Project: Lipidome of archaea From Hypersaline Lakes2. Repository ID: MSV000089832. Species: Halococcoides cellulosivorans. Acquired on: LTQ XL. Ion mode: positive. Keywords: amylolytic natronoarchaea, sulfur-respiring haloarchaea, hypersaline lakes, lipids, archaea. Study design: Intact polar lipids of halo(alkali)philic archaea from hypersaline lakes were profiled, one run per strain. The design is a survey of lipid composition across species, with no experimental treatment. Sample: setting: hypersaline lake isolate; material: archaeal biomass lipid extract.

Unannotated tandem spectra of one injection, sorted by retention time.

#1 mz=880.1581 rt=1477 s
247.062 (100),
248.170 (3),
269.174 (11),
541.406 (6),
586.871 (7),
589.100 (2),
609.504 (29),
843.767 (3),
844.816 (3),
845.648 (2)

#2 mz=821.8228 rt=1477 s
177.129 (6),
269.081 (62),
270.217 (3),
543.456 (100),
544.455 (22),
545.407 (18),
546.314 (5),
547.438 (25),
548.485 (5),
667.734 (4)

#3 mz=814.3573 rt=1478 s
247.231 (38),
427.441 (27),
470.464 (73),
538.466 (100),
540.904 (52),
547.320 (34),
621.667 (45),
777.817 (54),
795.717 (65),
796.709 (35)

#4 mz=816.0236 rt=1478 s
177.169 (3),
247.204 (16),
269.108 (34),
520.539 (2),
521.167 (2),
543.424 (100),
663.830 (4),
799.394 (1)

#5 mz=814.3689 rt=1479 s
247.203 (100),
503.489 (18),
537.649 (67),
538.623 (35),
547.466 (12),
553.624 (12),
632.749 (16),
677.712 (16),
794.423 (16),
797.037 (18)

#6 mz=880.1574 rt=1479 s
247.056 (100),
248.117 (5),
269.145 (13),
541.477 (9),
587.071 (5),
588.929 (2),
609.457 (34),
727.792 (2),
843.723 (4),
844.835 (3)

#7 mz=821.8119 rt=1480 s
177.013 (5),
269.041 (60),
270.067 (4),
543.383 (100),
544.459 (26),
545.463 (27),
546.539 (7),
547.474 (17),
548.376 (4),
667.781 (3)

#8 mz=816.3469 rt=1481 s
177.032 (2),
247.140 (100),
248.170 (4),
269.025 (21),
520.921 (20),
522.141 (3),
523.026 (4),
543.429 (66),
663.739 (2),
797.668 (2)

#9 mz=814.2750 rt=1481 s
247.198 (100),
469.332 (18),
471.814 (18),
520.552 (28),
531.384 (18),
537.515 (58),
541.506 (16),
751.576 (42),
795.216 (27),
797.684 (23)

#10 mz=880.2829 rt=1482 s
247.070 (100),
248.105 (7),
269.107 (27),
541.360 (16),
586.775 (5),
587.647 (3),
609.482 (75),
727.877 (3),
843.766 (4),
844.737 (3)

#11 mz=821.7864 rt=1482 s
177.107 (5),
269.047 (64),
270.101 (4),
543.400 (100),
544.468 (28),
545.476 (34),
546.432 (8),
547.344 (14),
548.440 (3),
665.828 (3)

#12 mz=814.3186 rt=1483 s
195.128 (4),
247.052 (100),
248.192 (5),
469.373 (10),
520.425 (6),
521.304 (15),
537.450 (12),
779.588 (8),
795.303 (7),
812.438 (4)

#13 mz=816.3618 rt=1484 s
177.117 (3),
247.140 (100),
248.131 (4),
269.103 (29),
520.140 (3),
520.979 (16),
522.272 (4),
523.058 (4),
543.416 (76),
663.740 (4)

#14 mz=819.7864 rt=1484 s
177.037 (4),
247.089 (3),
269.084 (52),
270.167 (3),
543.385 (100),
544.382 (25),
545.454 (27),
546.539 (5),
663.707 (2),
665.786 (4)

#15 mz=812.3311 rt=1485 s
195.194 (29),
469.421 (30),
537.519 (100),
538.616 (50),
551.544 (23),
655.244 (31),
791.609 (15),
795.552 (19),
810.021 (17),
810.661 (51)

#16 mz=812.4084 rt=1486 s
195.114 (17),
247.013 (29),
469.394 (51),
528.310 (14),
537.424 (100),
538.530 (31),
551.599 (23),
752.601 (15),
794.795 (27),
810.615 (54)

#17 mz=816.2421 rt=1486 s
173.178 (2),
177.124 (3),
247.127 (88),
248.178 (6),
269.072 (34),
520.991 (15),
522.312 (4),
523.054 (4),
543.391 (100),
663.744 (5)

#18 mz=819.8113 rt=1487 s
177.014 (4),
269.132 (48),
270.172 (4),
451.441 (2),
543.398 (100),
544.353 (26),
545.362 (18),
546.396 (3),
663.676 (3),
665.754 (2)

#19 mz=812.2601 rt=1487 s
195.066 (6),
247.050 (100),
358.350 (6),
469.533 (17),
520.973 (24),
535.519 (6),
537.464 (23),
538.602 (10),
793.519 (7),
809.769 (13)

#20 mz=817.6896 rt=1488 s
176.984 (4),
247.085 (16),
248.092 (2),
269.120 (41),
270.256 (2),
521.002 (2),
543.378 (100),
544.366 (20),
663.674 (4),
664.666 (2)

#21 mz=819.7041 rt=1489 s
177.073 (4),
269.107 (45),
270.126 (3),
543.373 (100),
544.366 (26),
545.417 (14),
546.509 (2),
663.726 (3),
664.688 (1),
665.698 (2)

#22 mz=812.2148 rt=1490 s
247.252 (30),
469.399 (58),
520.891 (23),
535.466 (48),
537.554 (100),
538.620 (33),
655.713 (40),
735.769 (38),
809.719 (92),
810.683 (70)

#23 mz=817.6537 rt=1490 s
177.004 (4),
247.123 (9),
269.072 (38),
270.060 (2),
451.448 (2),
543.319 (100),
544.456 (20),
663.673 (4),
664.746 (2),
799.560 (1)

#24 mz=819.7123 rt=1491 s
177.093 (4),
269.069 (43),
270.100 (3),
543.410 (100),
544.487 (25),
545.446 (8),
663.701 (4),
664.759 (2),
665.833 (1),
817.725 (1)

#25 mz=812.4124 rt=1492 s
195.164 (25),
357.200 (20),
469.231 (56),
537.430 (100),
538.326 (29),
620.616 (11),
735.630 (14),
792.672 (15),
796.340 (13),
810.641 (57)

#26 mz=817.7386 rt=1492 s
177.067 (4),
247.091 (5),
269.147 (42),
270.195 (2),
451.403 (1),
543.319 (100),
544.349 (21),
545.394 (1),
663.640 (4),
664.806 (1)

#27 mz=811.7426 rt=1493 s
358.117 (16),
469.164 (39),
528.474 (12),
535.525 (13),
537.490 (63),
538.660 (20),
654.793 (15),
655.633 (11),
791.825 (20),
809.739 (100)

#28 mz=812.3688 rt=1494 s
195.184 (5),
247.160 (100),
469.322 (4),
470.389 (3),
520.414 (5),
521.079 (20),
537.569 (22),
735.667 (4),
795.766 (4),
810.470 (9)

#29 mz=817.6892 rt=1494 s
177.126 (4),
247.156 (5),
269.147 (41),
270.209 (2),
389.422 (1),
451.313 (1),
543.356 (100),
544.347 (23),
663.709 (4),
799.681 (1)

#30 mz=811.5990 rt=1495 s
357.300 (9),
527.945 (10),
537.493 (36),
538.503 (19),
541.262 (10),
558.067 (10),
655.842 (11),
735.773 (17),
791.715 (12),
809.792 (100)

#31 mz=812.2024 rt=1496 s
247.182 (100),
469.449 (23),
537.489 (50),
538.515 (43),
539.628 (16),
541.443 (18),
655.594 (13),
791.718 (16),
809.809 (46),
810.659 (19)

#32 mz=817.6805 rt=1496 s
177.032 (3),
247.112 (3),
269.067 (43),
270.231 (2),
389.358 (1),
543.430 (100),
544.335 (24),
663.675 (4),
664.674 (2),
799.688 (2)

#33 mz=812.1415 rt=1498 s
195.051 (25),
247.225 (96),
469.320 (52),
470.258 (22),
535.421 (18),
537.495 (99),
538.466 (45),
735.826 (28),
787.776 (15),
809.716 (100)

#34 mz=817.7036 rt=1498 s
177.053 (3),
247.127 (3),
269.142 (40),
270.199 (2),
543.366 (100),
544.399 (23),
663.602 (4),
664.625 (2),
799.638 (4),
800.718 (2)

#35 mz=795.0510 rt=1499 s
173.102 (5),
247.131 (47),
521.505 (6),
523.518 (7),
524.719 (4),
547.660 (5),
549.630 (100),
550.573 (4),
777.718 (5),
792.609 (10)

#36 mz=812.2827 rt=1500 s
247.196 (100),
469.312 (22),
521.147 (11),
535.475 (9),
537.566 (21),
538.556 (13),
541.506 (13),
795.767 (9),
809.685 (25),
810.624 (13)

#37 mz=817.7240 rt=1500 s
177.087 (4),
247.120 (2),
269.146 (44),
270.198 (2),
451.464 (2),
543.338 (100),
544.359 (24),
663.659 (5),
799.620 (8),
800.696 (4)

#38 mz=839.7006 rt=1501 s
199.033 (16),
661.734 (4),
663.649 (100),
664.645 (40),
665.635 (9),
685.646 (20),
686.715 (10),
765.573 (7),
766.613 (3),
837.752 (14)

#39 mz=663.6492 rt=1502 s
387.441 (5),
661.615 (100)

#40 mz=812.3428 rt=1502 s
247.192 (100),
469.411 (12),
520.127 (5),
521.081 (17),
537.461 (17),
538.570 (12),
541.435 (10),
655.690 (5),
793.980 (4),
810.705 (5)

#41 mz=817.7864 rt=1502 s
177.163 (4),
247.135 (3),
269.110 (42),
270.074 (3),
541.398 (3),
543.425 (100),
544.430 (20),
663.732 (4),
799.609 (18),
800.675 (7)

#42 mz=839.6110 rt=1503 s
198.979 (17),
661.664 (6),
663.736 (100),
664.763 (42),
665.732 (8),
685.650 (18),
686.668 (8),
765.522 (7),
766.580 (4),
837.656 (20)

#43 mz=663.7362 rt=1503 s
661.718 (100)

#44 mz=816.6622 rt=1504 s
177.131 (4),
247.092 (5),
269.125 (39),
385.290 (2),
541.288 (4),
543.414 (100),
547.392 (2),
663.643 (4),
799.616 (31),
800.673 (13)

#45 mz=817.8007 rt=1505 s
177.083 (5),
247.226 (3),
269.049 (43),
541.371 (5),
543.402 (100),
544.481 (23),
663.724 (4),
799.554 (43),
800.578 (19),
801.732 (4)

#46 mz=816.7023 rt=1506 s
177.028 (5),
247.186 (5),
269.102 (39),
385.352 (3),
541.474 (7),
543.381 (100),
547.497 (3),
663.729 (5),
799.650 (60),
800.646 (27)

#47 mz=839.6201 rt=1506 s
198.976 (16),
549.421 (10),
661.617 (14),
662.686 (7),
663.741 (100),
664.724 (40),
685.594 (26),
686.634 (10),
765.634 (7),
837.659 (46)

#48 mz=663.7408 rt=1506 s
387.375 (2),
661.759 (100)

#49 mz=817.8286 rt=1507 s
177.156 (7),
269.118 (43),
541.349 (7),
543.376 (100),
544.402 (21),
547.488 (4),
663.667 (3),
799.678 (81),
800.659 (34),
801.711 (10)

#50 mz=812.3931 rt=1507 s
173.155 (3),
195.120 (3),
247.096 (100),
269.162 (6),
469.399 (4),
520.388 (8),
521.107 (13),
537.508 (9),
538.529 (4),
541.364 (22)

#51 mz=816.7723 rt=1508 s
177.139 (6),
269.084 (31),
309.212 (4),
385.274 (6),
541.438 (7),
543.414 (70),
544.570 (6),
547.331 (4),
799.619 (100),
800.584 (37)

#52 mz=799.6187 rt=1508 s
177.192 (36),
221.139 (45),
265.249 (55),
309.286 (55),
341.245 (94),
353.260 (50),
385.326 (100),
547.338 (100),
711.498 (77),
755.576 (49)

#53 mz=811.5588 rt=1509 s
247.162 (45),
469.522 (41),
535.479 (14),
536.635 (14),
537.520 (100),
538.599 (37),
541.370 (16),
655.501 (25),
793.618 (14),
809.718 (32)

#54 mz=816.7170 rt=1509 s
177.155 (5),
269.065 (25),
341.310 (4),
385.339 (5),
541.496 (7),
543.359 (55),
544.410 (4),
547.442 (5),
799.607 (100),
800.664 (43)

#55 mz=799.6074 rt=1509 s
177.182 (36),
265.271 (48),
309.186 (61),
341.332 (65),
353.331 (45),
385.336 (100),
397.355 (34),
547.445 (94),
711.585 (38),
755.626 (46)

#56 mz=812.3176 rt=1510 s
195.031 (8),
247.160 (100),
269.080 (31),
469.445 (9),
520.777 (17),
537.511 (33),
538.601 (8),
541.338 (97),
809.936 (6),
810.762 (7)

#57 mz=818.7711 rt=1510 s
269.111 (22),
341.348 (5),
385.326 (6),
542.678 (5),
543.403 (45),
544.359 (14),
547.468 (5),
799.595 (100),
800.628 (44),
801.650 (12)

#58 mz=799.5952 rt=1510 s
177.175 (40),
265.261 (52),
309.309 (54),
341.383 (61),
353.361 (59),
385.373 (100),
441.447 (24),
547.451 (87),
711.510 (52),
755.607 (64)

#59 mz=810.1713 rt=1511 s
211.044 (33),
357.336 (59),
373.354 (67),
527.414 (56),
535.502 (31),
537.537 (57),
653.484 (100),
654.597 (75),
733.628 (62),
734.635 (42)

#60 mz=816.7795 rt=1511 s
177.192 (4),
269.090 (18),
341.335 (5),
385.338 (6),
541.422 (7),
543.424 (34),
547.418 (6),
797.549 (4),
799.592 (100),
800.610 (43)
